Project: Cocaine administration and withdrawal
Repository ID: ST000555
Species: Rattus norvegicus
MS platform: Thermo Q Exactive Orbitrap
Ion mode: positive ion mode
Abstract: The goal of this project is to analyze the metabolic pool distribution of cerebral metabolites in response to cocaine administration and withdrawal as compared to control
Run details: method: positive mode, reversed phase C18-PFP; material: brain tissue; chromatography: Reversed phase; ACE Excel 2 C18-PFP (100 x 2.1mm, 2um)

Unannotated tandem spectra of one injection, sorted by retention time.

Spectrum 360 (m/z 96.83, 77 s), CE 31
s (20-100%) at m/z 55.25 69.06 79.15.
m (5-20%) at m/z 67.14.

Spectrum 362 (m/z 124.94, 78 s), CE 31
s (20-100%) at m/z 107.02.
w (0-5%) at m/z 97.07.

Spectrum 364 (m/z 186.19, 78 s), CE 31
s (20-100%) at m/z 169.08.
m (5-20%) at m/z 140.17.

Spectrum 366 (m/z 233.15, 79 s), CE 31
s (20-100%) at m/z 104.08 216.09.
m (5-20%) at m/z 86.15 170.10 215.11.
w (0-5%) at m/z 187.10.

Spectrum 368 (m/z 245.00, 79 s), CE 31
s (20-100%) at m/z 113.06.

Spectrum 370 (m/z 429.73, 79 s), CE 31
s (20-100%) at m/z 186.18 341.08 342.13 353.19 413.18.
m (5-20%) at m/z 140.27 162.13 169.19 185.28 223.13 245.21 248.89 256.01 268.04 270.43 286.30 294.06 298.07 300.31 310.33 316.52 340.07 345.93 354.17 357.16 358.78 370.31 373.64 396.01 411.10 412.14 418.38.
w (0-5%) at m/z 213.27 229.08 317.78 333.49.

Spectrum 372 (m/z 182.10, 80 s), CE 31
s (20-100%) at m/z 136.10 165.05.

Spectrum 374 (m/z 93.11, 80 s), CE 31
s (20-100%) at m/z 75.15.
m (5-20%) at m/z 57.16.

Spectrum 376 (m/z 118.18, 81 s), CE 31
s (20-100%) at m/z 100.10.
m (5-20%) at m/z 72.14.

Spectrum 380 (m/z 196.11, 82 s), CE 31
s (20-100%) at m/z 178.02 196.08.
m (5-20%) at m/z 179.12.

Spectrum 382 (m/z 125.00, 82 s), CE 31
s (20-100%) at m/z 69.08 81.10 97.13 107.09.
m (5-20%) at m/z 68.18 82.18 96.14 106.01 108.04 125.15.
w (0-5%) at m/z 67.16 79.03 83.13.

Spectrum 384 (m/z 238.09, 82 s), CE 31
s (20-100%) at m/z 194.07 220.09.
m (5-20%) at m/z 192.09 221.11.
w (0-5%) at m/z 178.20.

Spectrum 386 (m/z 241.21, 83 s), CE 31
s (20-100%) at m/z 84.10 128.16 196.10.
m (5-20%) at m/z 144.14 197.12 213.13 222.11 241.14.

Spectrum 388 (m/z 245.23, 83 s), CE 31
s (20-100%) at m/z 115.16 157.13 158.14 175.12 214.07.
m (5-20%) at m/z 113.10 127.16 139.10 172.16 176.20 203.24 215.18 227.14.

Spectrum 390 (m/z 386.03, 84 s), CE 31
s (20-100%) at m/z 250.06.
m (5-20%) at m/z 134.15.

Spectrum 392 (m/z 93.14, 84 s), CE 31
s (20-100%) at m/z 75.14.
m (5-20%) at m/z 57.10.

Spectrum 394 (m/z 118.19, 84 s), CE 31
s (20-100%) at m/z 72.10 100.06.

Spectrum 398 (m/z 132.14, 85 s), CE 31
s (20-100%) at m/z 86.14.

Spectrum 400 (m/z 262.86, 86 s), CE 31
s (20-100%) at m/z 132.12 230.85.
m (5-20%) at m/z 173.04 187.10 243.97.
w (0-5%) at m/z 86.18 245.10.

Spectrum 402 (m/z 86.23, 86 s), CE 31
s (20-100%) at m/z 69.13.

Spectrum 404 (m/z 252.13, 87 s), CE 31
s (20-100%) at m/z 136.11 162.10 206.09 234.11.
m (5-20%) at m/z 188.09 192.15 207.08 235.11.

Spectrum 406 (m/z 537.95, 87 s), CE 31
s (20-100%) at m/z 245.06 406.84.
m (5-20%) at m/z 406.13 528.79.
w (0-5%) at m/z 529.51.

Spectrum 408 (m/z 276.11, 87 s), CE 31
s (20-100%) at m/z 258.15.
m (5-20%) at m/z 145.21.

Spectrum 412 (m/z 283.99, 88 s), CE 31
s (20-100%) at m/z 152.20.

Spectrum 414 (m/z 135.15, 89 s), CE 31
s (20-100%) at m/z 89.14.

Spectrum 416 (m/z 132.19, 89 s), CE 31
s (20-100%) at m/z 86.12.

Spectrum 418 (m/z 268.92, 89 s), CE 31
s (20-100%) at m/z 137.06.

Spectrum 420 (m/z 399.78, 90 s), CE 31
s (20-100%) at m/z 235.46 236.14 237.09 251.18 288.10 304.42 338.97 367.85 372.40 381.20 382.20 383.36 384.31.
m (5-20%) at m/z 164.13 179.10 197.07 209.35 226.20 229.87 237.98 250.02 268.12 281.26 283.26 292.08 298.17 302.06 303.15 321.64 325.98 353.62 354.29 357.30 365.40 370.23 391.11.

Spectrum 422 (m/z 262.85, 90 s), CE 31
s (20-100%) at m/z 132.20 173.01 186.96 204.25 215.91 216.96 230.91 243.90 245.11.
m (5-20%) at m/z 86.18 131.14 148.14 149.08 152.10 158.07 174.20 185.04 186.21 203.51 205.27 213.16 217.98 221.12 232.20 233.48 246.06.
w (0-5%) at m/z 87.14 194.12 222.19 226.14 235.20 248.34.

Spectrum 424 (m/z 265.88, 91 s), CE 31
s (20-100%) at m/z 132.19 191.16 218.92 247.12 251.04.
m (5-20%) at m/z 131.18 134.20 135.20 150.11 176.17 189.18 190.04 192.04 194.06 207.05 220.14 229.21 233.96 245.95 248.16 248.92 256.30 257.36.
w (0-5%) at m/z 86.15 133.09 175.46 236.49 238.08 249.83.
